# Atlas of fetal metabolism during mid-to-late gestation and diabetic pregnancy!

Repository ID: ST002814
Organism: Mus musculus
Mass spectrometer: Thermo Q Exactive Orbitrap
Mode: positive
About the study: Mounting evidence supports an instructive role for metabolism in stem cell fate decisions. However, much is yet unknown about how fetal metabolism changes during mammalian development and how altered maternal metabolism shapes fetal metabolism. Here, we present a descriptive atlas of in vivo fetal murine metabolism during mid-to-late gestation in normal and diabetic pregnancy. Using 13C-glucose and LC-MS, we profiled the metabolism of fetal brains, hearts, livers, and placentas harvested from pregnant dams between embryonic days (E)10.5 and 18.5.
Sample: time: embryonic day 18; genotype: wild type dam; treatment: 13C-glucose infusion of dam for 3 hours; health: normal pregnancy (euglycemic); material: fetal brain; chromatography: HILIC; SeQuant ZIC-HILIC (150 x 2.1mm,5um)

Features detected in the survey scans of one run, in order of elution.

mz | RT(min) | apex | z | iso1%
380.3347 | 22.84 | 1.1e4 | - | -
452.3922 | 22.84 | 1.1e4 | - | -
348.3088 | 22.84 | 1.1e4 | - | -
331.1998 | 22.84 | 1.1e4 | - | -
212.3404 | 22.84 | 8.7e3 | - | -
111.1166 | 22.84 | 7.8e3 | - | -
290.2672 | 22.90 | 1.6e5 | 1 | 16
432.2356 | 22.90 | 1.1e5 | 1 | 26
447.9121 | 22.90 | 9.9e4 | - | -
117.0696 | 22.90 | 9.1e4 | 1 | 10
278.2099 | 22.90 | 9.0e4 | 1 | 21
430.8857 | 22.90 | 9.0e4 | - | -
449.9092 | 22.90 | 8.2e4 | - | -
432.8827 | 22.90 | 7.5e4 | - | -
445.9152 | 22.90 | 5.9e4 | - | -
329.0031 | 22.90 | 5.6e4 | - | -
327.0062 | 22.90 | 5.6e4 | - | -
272.2569 | 22.90 | 5.1e4 | - | -
428.8886 | 22.90 | 4.9e4 | - | -
295.2363 | 22.90 | 4.3e4 | - | -
332.2774 | 22.90 | 4.2e4 | - | -
315.2512 | 22.90 | 3.8e4 | - | -
351.9353 | 22.90 | 3.7e4 | - | -
300.2879 | 22.90 | 3.6e4 | - | -
451.9062 | 22.90 | 3.5e4 | - | -
258.2413 | 22.90 | 3.5e4 | - | -
244.2257 | 22.90 | 3.3e4 | - | -
346.9799 | 22.90 | 3.1e4 | - | -
353.2641 | 22.90 | 2.8e4 | - | -
256.2256 | 22.90 | 2.8e4 | - | -
222.1478 | 22.90 | 2.6e4 | - | -
434.8796 | 22.90 | 2.5e4 | - | -
381.2950 | 22.90 | 2.5e4 | - | -
216.1948 | 22.90 | 2.1e4 | - | -
375.9353 | 22.90 | 2.1e4 | - | -
438.3762 | 22.90 | 2.1e4 | - | -
261.1580 | 22.90 | 2.0e4 | - | -
328.2001 | 22.90 | 1.9e4 | - | -
166.0855 | 22.90 | 1.9e4 | - | -
249.1843 | 22.90 | 1.8e4 | - | -
219.0978 | 22.90 | 1.8e4 | - | -
177.1265 | 22.90 | 1.8e4 | - | -
313.1883 | 22.90 | 1.8e4 | - | -
286.2725 | 22.90 | 1.7e4 | - | -
262.2365 | 22.90 | 1.7e4 | - | -
255.2306 | 22.90 | 1.7e4 | - | -
306.2983 | 22.90 | 1.7e4 | - | -
212.1358 | 22.90 | 1.7e4 | - | -
376.3400 | 22.90 | 1.5e4 | - | -
240.1947 | 22.90 | 1.5e4 | - | -
230.2100 | 22.90 | 1.5e4 | - | -
296.0498 | 22.90 | 1.5e4 | - | -
246.1949 | 22.90 | 1.5e4 | - | -
257.2207 | 22.90 | 1.5e4 | - | -
283.2615 | 22.90 | 1.4e4 | - | -
209.1890 | 22.90 | 1.4e4 | - | -
232.1894 | 22.90 | 1.3e4 | - | -
275.2565 | 22.90 | 1.2e4 | - | -
270.2778 | 22.90 | 1.2e4 | - | -
292.2827 | 22.90 | 1.1e4 | - | -
239.1268 | 22.90 | 1.1e4 | - | -
204.1588 | 22.90 | 1.0e4 | - | -
225.1838 | 22.90 | 1.0e4 | - | -
251.1260 | 22.90 | 1.0e4 | - | -
209.1525 | 22.90 | 1.0e4 | - | -
267.1704 | 22.90 | 1.0e4 | - | -
318.9370 | 22.90 | 9.6e3 | - | -
179.1058 | 22.90 | 9.1e3 | - | -
221.0158 | 22.90 | 8.7e3 | - | -
453.9012 | 22.90 | 8.4e3 | - | -
238.1788 | 22.95 | 1.1e5 | 1 | 14
383.2153 | 22.95 | 1.0e5 | 1 | 19
250.1789 | 22.95 | 9.1e4 | 1 | 18
236.0724 | 22.95 | 8.2e4 | - | -
158.1532 | 22.95 | 7.9e4 | - | -
212.0590 | 22.95 | 7.3e4 | - | -
212.0857 | 22.95 | 7.2e4 | - | -
330.1680 | 22.95 | 5.2e4 | 1 | 16
405.1972 | 22.95 | 5.2e4 | - | -
200.2000 | 22.95 | 4.6e4 | - | -
406.2201 | 22.95 | 4.1e4 | 1 | 26
214.1790 | 22.95 | 4.1e4 | - | -
186.1844 | 22.95 | 3.8e4 | - | -
258.2049 | 22.95 | 3.6e4 | - | -
212.0741 | 22.95 | 3.4e4 | - | -
227.2106 | 22.95 | 2.9e4 | - | -
330.2155 | 22.95 | 2.9e4 | - | -
680.4762 | 22.95 | 2.8e4 | 1 | 41
211.1684 | 22.95 | 2.7e4 | - | -
423.2466 | 22.95 | 2.7e4 | - | -
231.1151 | 22.95 | 2.7e4 | - | -
224.1998 | 22.95 | 2.6e4 | - | -
225.1948 | 22.95 | 2.5e4 | - | -
214.2155 | 22.95 | 2.5e4 | - | -
353.2049 | 22.95 | 2.4e4 | - | -
242.2462 | 22.95 | 2.3e4 | - | -
212.1154 | 22.95 | 2.3e4 | - | -
267.2049 | 22.95 | 2.1e4 | - | -
212.1310 | 22.95 | 2.1e4 | - | -
219.0463 | 22.95 | 2.1e4 | - | -
394.3506 | 22.95 | 2.0e4 | - | -
161.0953 | 22.95 | 1.9e4 | - | -
310.1995 | 22.95 | 1.9e4 | - | -
193.1578 | 22.95 | 1.9e4 | - | -
331.0003 | 22.95 | 1.9e4 | - | -
336.3241 | 22.95 | 1.9e4 | - | -
335.1556 | 22.95 | 1.8e4 | - | -
545.9960 | 22.95 | 1.8e4 | - | -
162.1117 | 22.95 | 1.7e4 | - | -
144.1376 | 22.95 | 1.6e4 | - | -
370.9799 | 22.95 | 1.6e4 | - | -
242.2100 | 22.95 | 1.5e4 | - | -
91.0537 | 22.95 | 1.5e4 | - | -
194.1529 | 22.95 | 1.5e4 | - | -
212.1106 | 22.95 | 1.4e4 | - | -
174.1481 | 22.95 | 1.4e4 | - | -
213.1840 | 22.95 | 1.4e4 | - | -
156.1376 | 22.95 | 1.3e4 | - | -
208.1686 | 22.95 | 1.3e4 | - | -
268.1891 | 22.95 | 1.3e4 | - | -
327.0760 | 22.95 | 1.3e4 | - | -
310.3085 | 22.95 | 1.2e4 | - | -
284.1951 | 22.95 | 1.2e4 | - | -
201.1586 | 22.95 | 1.2e4 | - | -
223.1678 | 22.95 | 1.2e4 | - | -
424.3606 | 22.95 | 1.2e4 | - | -
264.1942 | 22.95 | 1.1e4 | - | -
541.0403 | 22.95 | 1.1e4 | - | -
364.3396 | 22.95 | 1.0e4 | - | -
298.2725 | 22.95 | 1.0e4 | - | -
224.1272 | 22.95 | 9.9e3 | - | -
241.2150 | 22.95 | 9.9e3 | - | -
256.9820 | 22.95 | 9.7e3 | - | -
188.1638 | 22.95 | 9.3e3 | - | -
171.1196 | 22.95 | 7.4e3 | - | -
249.1947 | 23.00 | 1.2e5 | 1 | 21
256.2620 | 23.00 | 1.0e5 | 1 | 19
200.1636 | 23.00 | 4.9e4 | - | -
210.1844 | 23.00 | 4.8e4 | - | -
172.1687 | 23.00 | 4.3e4 | - | -
181.1326 | 23.00 | 3.9e4 | - | -
220.1684 | 23.00 | 3.9e4 | - | -
370.2315 | 23.00 | 3.0e4 | - | -
180.1009 | 23.00 | 2.6e4 | - | -
297.1580 | 23.00 | 2.4e4 | - | -
355.3661 | 23.00 | 2.4e4 | - | -
241.0845 | 23.00 | 2.1e4 | - | -
198.1844 | 23.00 | 2.0e4 | - | -
284.2931 | 23.00 | 1.8e4 | - | -
251.1743 | 23.00 | 1.8e4 | - | -
165.1015 | 23.00 | 1.8e4 | - | -
226.1788 | 23.00 | 1.6e4 | - | -
95.0604 | 23.00 | 1.6e4 | - | -
433.3539 | 23.00 | 1.4e4 | - | -
400.8850 | 23.00 | 1.3e4 | - | -
222.1839 | 23.00 | 1.3e4 | - | -
201.1841 | 23.00 | 1.3e4 | - | -
223.1793 | 23.00 | 1.3e4 | - | -
396.9136 | 23.00 | 1.2e4 | - | -
234.1842 | 23.00 | 1.2e4 | - | -
247.1791 | 23.00 | 1.1e4 | - | -
170.1531 | 23.00 | 1.1e4 | - | -
146.1168 | 23.00 | 1.1e4 | - | -
119.0852 | 23.00 | 1.0e4 | - | -
168.1375 | 23.00 | 1.0e4 | - | -
366.2083 | 23.00 | 9.9e3 | - | -
313.9815 | 23.00 | 9.4e3 | - | -
169.1327 | 23.06 | 7.4e4 | - | -
190.9564 | 23.06 | 3.9e4 | - | -
188.9568 | 23.06 | 3.7e4 | - | -
151.0859 | 23.06 | 3.6e4 | - | -
236.1997 | 23.06 | 2.4e4 | - | -
250.9864 | 23.06 | 1.9e4 | - | -
230.1164 | 23.06 | 1.7e4 | - | -
162.0906 | 23.06 | 1.6e4 | - | -
226.1213 | 23.06 | 1.3e4 | - | -
154.1219 | 23.06 | 1.3e4 | - | -
179.1169 | 23.06 | 8.3e3 | - | -
220.1320 | 23.12 | 1.0e5 | 1 | 13
202.1217 | 23.12 | 9.6e4 | - | -
181.1690 | 23.12 | 1.9e4 | - | -
195.1847 | 23.12 | 1.7e4 | - | -
139.1223 | 23.12 | 1.0e4 | - | -
313.3193 | 23.12 | 9.5e3 | - | -
125.1068 | 23.12 | 7.8e3 | - | -
158.0957 | 23.18 | 3.7e4 | - | -
226.1580 | 23.18 | 2.0e4 | - | -
132.0762 | 23.18 | 1.7e4 | - | -
195.1121 | 23.18 | 1.4e4 | - | -
308.0891 | 23.18 | 1.2e4 | - | -
219.1480 | 23.18 | 9.8e3 | - | -
218.2102 | 23.23 | 7.6e4 | - | -
122.0596 | 23.23 | 5.2e4 | - | -
144.0801 | 23.23 | 2.4e4 | - | -
138.0655 | 23.23 | 1.7e4 | - | -
164.9698 | 23.23 | 8.7e3 | - | -
130.0646 | 23.23 | 6.1e3 | - | -
137.0702 | 23.23 | 4.8e3 | - | -
184.1687 | 23.29 | 1.9e4 | - | -
198.0543 | 23.29 | 1.0e4 | - | -
85.0510 | 23.29 | 4.6e3 | - | -
373.9422 | 23.29 | 4.3e3 | - | -
147.0545 | 23.35 | 5.4e3 | - | -
147.0757 | 23.41 | 1.8e4 | - | -
138.0543 | 23.41 | 3.5e3 | - | -
136.1114 | 23.47 | 1.0e4 | - | -
202.9625 | 23.53 | 7.7e3 | - | -
154.9894 | 23.53 | 6.8e3 | - | -
224.0902 | 23.53 | 4.1e3 | - | -
186.9516 | 23.59 | 1.3e4 | - | -
91.0543 | 23.59 | 4.7e3 | - | -
116.1067 | 23.59 | 4.3e3 | - | -
214.9825 | 23.65 | 1.6e4 | - | -
270.3137 | 23.65 | 7.7e3 | - | -
298.3450 | 23.65 | 7.0e3 | - | -
300.9267 | 23.65 | 4.1e3 | - | -
205.1173 | 23.65 | 3.9e3 | - | -
155.0694 | 23.65 | 3.6e3 | - | -
242.2827 | 23.70 | 2.5e4 | 1 | 16
391.9581 | 23.70 | 1.2e4 | - | -
642.5991 | 23.70 | 5.2e3 | - | -
181.0136 | 23.70 | 5.1e3 | - | -
361.2099 | 23.70 | 4.7e3 | - | -
322.0344 | 23.70 | 3.9e3 | - | -
169.0010 | 23.77 | 1.2e4 | - | -
170.9965 | 23.77 | 4.5e3 | - | -
193.0010 | 23.83 | 8.9e4 | 1 | 7
200.9671 | 23.83 | 2.1e4 | - | -
210.0273 | 23.83 | 1.3e4 | - | -
181.9961 | 23.83 | 8.5e3 | - | -
295.9709 | 23.83 | 6.1e3 | - | -
196.9941 | 23.83 | 5.1e3 | - | -
198.0072 | 23.83 | 5.1e3 | - | -
212.0235 | 23.83 | 5.1e3 | - | -
388.3398 | 23.83 | 4.1e3 | - | -
366.0717 | 23.83 | 4.0e3 | - | -
178.9853 | 23.89 | 4.4e4 | - | -
214.2517 | 23.89 | 1.9e4 | - | -
196.0118 | 23.89 | 1.3e4 | - | -
207.0166 | 23.89 | 1.2e4 | - | -
209.0118 | 23.89 | 4.9e3 | - | -
280.1526 | 23.89 | 3.9e3 | - | -
180.9807 | 23.95 | 1.7e4 | - | -
230.1293 | 23.95 | 5.3e3 | - | -
298.2722 | 23.95 | 5.0e3 | - | -
137.0243 | 24.01 | 3.7e3 | - | -
244.2618 | 24.06 | 4.6e3 | - | -
157.1328 | 24.06 | 4.1e3 | - | -
216.9781 | 24.13 | 5.6e3 | - | -
91.0543 | 24.25 | 6.1e3 | - | -
139.9872 | 24.31 | 3.8e3 | - | -
134.0441 | 24.37 | 4.4e3 | - | -
241.1434 | 24.37 | 4.1e3 | - | -
259.1888 | 24.37 | 3.6e3 | - | -
331.1711 | 24.43 | 4.4e3 | - | -
166.1430 | 24.43 | 4.3e3 | - | -
269.2092 | 24.43 | 4.1e3 | - | -
171.1195 | 24.49 | 6.9e3 | - | -
226.1212 | 24.49 | 5.0e3 | - | -
208.1616 | 24.49 | 3.8e3 | - | -
179.1057 | 24.55 | 4.8e3 | - | -
242.1737 | 24.55 | 4.4e3 | - | -
211.0956 | 24.55 | 4.4e3 | - | -
344.0321 | 24.55 | 3.7e3 | - | -
192.1374 | 24.61 | 4.9e3 | - | -
177.1476 | 24.61 | 4.4e3 | - | -
268.1526 | 24.61 | 4.0e3 | - | -
241.1781 | 24.67 | 4.3e3 | - | -
217.0808 | 24.73 | 5.1e3 | - | -
199.0957 | 24.73 | 4.4e3 | - | -
215.1377 | 24.73 | 3.9e3 | - | -
164.1063 | 24.79 | 3.7e3 | - | -
208.1264 | 24.79 | 3.6e3 | - | -
212.1189 | 24.97 | 7.2e3 | - | -
258.2776 | 24.97 | 6.7e3 | - | -
216.9781 | 24.97 | 4.4e3 | - | -
257.2203 | 24.97 | 3.5e3 | - | -
171.1192 | 25.03 | 7.1e3 | - | -
240.1343 | 25.03 | 5.2e3 | - | -
208.1616 | 25.03 | 4.1e3 | - | -
161.1164 | 25.03 | 4.0e3 | - | -
238.1983 | 25.09 | 4.4e3 | - | -
323.1677 | 25.09 | 4.4e3 | - | -
155.0694 | 25.09 | 4.1e3 | - | -
212.0107 | 25.15 | 1.4e4 | - | -
409.2420 | 25.15 | 8.0e3 | - | -
171.0529 | 25.15 | 4.6e3 | - | -
309.1789 | 25.15 | 4.1e3 | - | -
388.3397 | 25.15 | 4.1e3 | - | -
240.1216 | 25.15 | 4.0e3 | - | -
254.1483 | 25.15 | 3.9e3 | - | -
173.1274 | 25.15 | 3.8e3 | - | -
242.1374 | 25.21 | 4.3e3 | - | -
212.0236 | 25.21 | 3.9e3 | - | -
213.0934 | 25.27 | 1.7e4 | - | -
212.0665 | 25.27 | 5.0e3 | - | -
167.0808 | 25.27 | 4.7e3 | - | -
224.0902 | 25.33 | 5.1e3 | - | -
324.1421 | 25.33 | 4.7e3 | - | -
380.3344 | 25.33 | 3.9e3 | - | -
230.2465 | 25.39 | 5.8e4 | 1 | 15
194.1529 | 25.39 | 1.3e4 | - | -
89.0710 | 25.39 | 4.5e3 | - | -
452.3918 | 25.45 | 4.3e3 | - | -
212.0519 | 25.51 | 6.3e3 | - | -
138.0907 | 25.57 | 4.3e3 | - | -
299.1585 | 25.57 | 3.9e3 | - | -
231.1576 | 25.63 | 5.0e3 | - | -
179.1169 | 25.63 | 4.9e3 | - | -
245.2094 | 25.63 | 4.8e3 | - | -
130.0646 | 25.63 | 3.9e3 | - | -
212.1277 | 25.68 | 3.5e4 | - | -
304.2980 | 25.68 | 1.6e4 | - | -
341.2160 | 25.68 | 6.9e3 | - | -
468.3865 | 25.68 | 4.7e3 | - | -
294.1315 | 25.68 | 4.7e3 | - | -
212.1044 | 25.74 | 2.8e4 | - | -
171.1195 | 25.74 | 9.1e3 | - | -
212.1141 | 25.74 | 7.8e3 | - | -
159.1484 | 25.74 | 7.6e3 | - | -
536.1622 | 25.74 | 5.0e3 | - | -
422.1825 | 25.74 | 4.6e3 | - | -
201.1474 | 25.74 | 4.5e3 | - | -
206.0879 | 25.74 | 4.5e3 | - | -
211.0956 | 25.74 | 4.3e3 | - | -
110.0599 | 25.74 | 4.3e3 | - | -
268.1527 | 25.74 | 4.0e3 | - | -
171.1028 | 25.80 | 6.9e3 | - | -
209.0591 | 25.80 | 5.2e3 | - | -
143.0696 | 25.80 | 4.9e3 | - | -
346.0295 | 25.80 | 4.1e3 | - | -
229.1254 | 25.86 | 5.0e3 | - | -
202.2154 | 25.92 | 2.7e4 | - | -
212.1248 | 25.92 | 2.7e4 | - | -
171.0871 | 25.92 | 1.0e4 | - | -
171.1045 | 25.92 | 6.9e3 | - | -
166.1430 | 25.92 | 5.5e3 | - | -
241.1784 | 25.92 | 5.2e3 | - | -
170.0804 | 25.92 | 4.1e3 | - | -
254.1484 | 25.92 | 3.8e3 | - | -
177.1476 | 25.98 | 4.7e3 | - | -
210.0707 | 25.98 | 4.4e3 | - | -
268.1022 | 25.98 | 4.2e3 | - | -
344.0323 | 25.98 | 4.2e3 | - | -
212.1300 | 26.04 | 2.0e4 | - | -
264.2516 | 26.04 | 4.4e3 | - | -
488.9804 | 26.04 | 4.1e3 | - | -
212.0897 | 26.09 | 7.2e4 | 1 | 25
228.2672 | 26.09 | 8.0e3 | - | -
490.9771 | 26.09 | 6.1e3 | - | -
177.0849 | 26.09 | 5.6e3 | - | -
184.0959 | 26.09 | 3.9e3 | - | -
410.1818 | 26.15 | 4.2e3 | - | -
298.2724 | 26.15 | 4.0e3 | - | -
194.1281 | 26.22 | 4.2e3 | - | -
199.0957 | 26.22 | 4.1e3 | - | -
294.1315 | 26.33 | 4.5e3 | - | -
232.1894 | 26.33 | 4.1e3 | - | -
230.1293 | 26.45 | 4.7e3 | - | -
213.1945 | 26.51 | 5.2e3 | - | -
214.2155 | 26.63 | 7.2e3 | - | -
200.2361 | 26.68 | 8.3e3 | - | -
161.1164 | 26.68 | 4.7e3 | - | -
158.1895 | 26.74 | 4.2e4 | - | -
212.1738 | 26.74 | 1.9e4 | - | -
194.1530 | 26.74 | 1.1e4 | - | -
218.1011 | 26.74 | 5.3e3 | - | -
116.1067 | 26.74 | 5.1e3 | - | -
174.1843 | 26.74 | 5.0e3 | - | -
229.1255 | 26.74 | 4.9e3 | - | -
185.1275 | 26.74 | 4.9e3 | - | -
167.0808 | 26.74 | 4.1e3 | - | -
388.3397 | 26.74 | 4.0e3 | - | -
134.0802 | 26.74 | 4.0e3 | - | -
137.0242 | 26.80 | 5.1e3 | - | -
421.1976 | 26.80 | 4.2e3 | - | -
186.2207 | 26.86 | 4.0e4 | 1 | 13
212.1189 | 26.86 | 6.7e3 | - | -
173.1276 | 26.92 | 4.9e3 | - | -
159.1929 | 26.92 | 4.5e3 | - | -
143.0695 | 26.92 | 4.4e3 | - | -
230.2098 | 26.92 | 4.4e3 | - | -
212.1075 | 26.98 | 1.4e4 | - | -
104.0590 | 26.98 | 4.5e3 | - | -
283.1012 | 26.98 | 4.4e3 | - | -
254.1483 | 26.98 | 4.3e3 | - | -
212.1255 | 27.03 | 3.5e4 | - | -
171.1194 | 27.03 | 7.8e3 | - | -
205.1173 | 27.03 | 4.1e3 | - | -
231.0494 | 27.09 | 4.3e3 | - | -
194.1280 | 27.09 | 4.2e3 | - | -
241.2150 | 27.20 | 5.4e3 | - | -
174.1480 | 27.20 | 4.3e3 | - | -
570.4540 | 27.26 | 5.0e3 | - | -
209.0589 | 27.26 | 4.7e3 | - | -
104.0822 | 27.26 | 4.5e3 | - | -
229.1788 | 27.26 | 4.3e3 | - | -
212.0576 | 27.32 | 3.0e4 | - | -
224.0903 | 27.32 | 4.6e3 | - | -
179.1057 | 27.38 | 4.6e3 | - | -
252.2052 | 27.38 | 4.6e3 | - | -
113.0594 | 27.38 | 4.0e3 | - | -
193.1578 | 27.44 | 4.3e3 | - | -
134.0805 | 27.44 | 4.3e3 | - | -
171.1195 | 27.49 | 8.8e3 | - | -
452.3920 | 27.49 | 5.3e3 | - | -
118.1000 | 27.56 | 4.8e3 | - | -
190.1156 | 27.61 | 4.1e3 | - | -
231.1577 | 27.67 | 5.4e3 | - | -
212.1245 | 27.73 | 3.1e4 | - | -
232.1894 | 27.73 | 4.5e3 | - | -
